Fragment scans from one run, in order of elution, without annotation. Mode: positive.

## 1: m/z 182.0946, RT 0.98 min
113.964	100,
97.969	62,
118.946	18,
81.042	14,
131.974	13,
110.070	12,
154.998	12,
100.934	11,
130.971	10,
82.051	10,
103.945	10,
160.915	10,
141.962	9,
83.058	8

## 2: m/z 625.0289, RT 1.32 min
622.029	100,
540.006	18,
623.031	17,
477.991	7,
558.015	5,
393.973	5,
475.994	4,
455.990	4,
413.980	3,
331.958	2

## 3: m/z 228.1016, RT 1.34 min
136.051	100,
110.071	72,
182.095	48,
83.059	20,
93.043	14,
109.063	11,
154.063	11,
138.104	7,
137.055	6,
81.042	5,
182.060	5,
95.059	4,
183.096	4,
111.091	4

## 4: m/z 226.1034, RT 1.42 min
136.052	100,
110.071	90,
83.059	31,
182.094	26,
93.044	15,
154.062	14,
109.062	9,
95.062	8,
111.055	6,
138.104	6,
118.040	5,
111.092	4,
182.057	4,
137.054	4

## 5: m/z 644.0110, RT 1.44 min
644.014	100,
401.004	12,
249.050	11,
263.954	8,
207.020	8,
295.108	8,
498.137	8,
305.087	7,
340.868	7,
418.875	7,
268.994	7,
396.870	7,
626.982	6,
443.031	6

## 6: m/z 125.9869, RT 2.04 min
84.958	100,
96.044	20,
80.046	12,
81.034	11,
97.034	11,
83.047	7,
102.966	7,
82.063	7,
124.040	6,
78.029	5

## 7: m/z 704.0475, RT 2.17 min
644.014	100,
645.014	13,
602.032	9,
468.917	8,
370.024	7,
385.960	7,
502.915	7,
575.042	6,
304.026	6,
558.949	5,
644.174	5,
593.436	5,
392.793	5,
406.079	5

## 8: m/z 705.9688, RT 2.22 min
644.016	100,
645.013	20,
582.018	11,
457.255	10,
562.015	9,
178.070	9,
705.974	8,
135.006	8,
495.949	8,
687.952	8,
517.418	7,
536.827	7,
602.031	7,
82.943	7

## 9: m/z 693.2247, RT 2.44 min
429.093	100,
401.063	68,
383.055	50,
475.133	23,
447.107	21,
275.058	20,
430.099	18,
213.058	17,
231.068	16,
249.080	12,
384.053	11,
385.106	10,
339.067	8,
402.072	8

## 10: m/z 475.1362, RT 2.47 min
260.058	100,
196.062	62,
241.083	53,
272.078	44,
225.974	24,
169.036	18,
87.976	15,
97.990	14,
162.044	14,
144.037	11,
136.006	11,
198.982	11,
84.078	10,
272.014	10

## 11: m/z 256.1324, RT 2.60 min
110.071	100,
136.052	71,
182.095	32,
93.044	15,
210.124	14,
109.065	11,
111.075	11,
154.063	11,
156.080	10,
83.062	10,
95.059	7,
211.129	7,
157.023	6,
84.959	5

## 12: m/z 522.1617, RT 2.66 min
236.047	100,
218.037	60,
200.026	43,
254.059	18,
361.094	8,
237.051	6,
164.025	5,
333.065	5,
146.014	5,
208.052	5,
315.054	5,
190.040	4,
351.075	4,
172.034	4

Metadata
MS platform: maXis
Study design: Synthetic mixtures of conjugated bile acids were made by coupling bile acids with amino acids and analysed by LC-MS/MS to build reference spectra. These standards support reverse metabolomics searches of public data. There are no biological groups to compare.
Run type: standard
Method: maXis Q-ToF LC-MS/MS
Material: synthetic conjugated bile acid mixture (bile acids CA, CDCA, DCA, HDCA, UDCA, muricholic acids with amino acids)
Study: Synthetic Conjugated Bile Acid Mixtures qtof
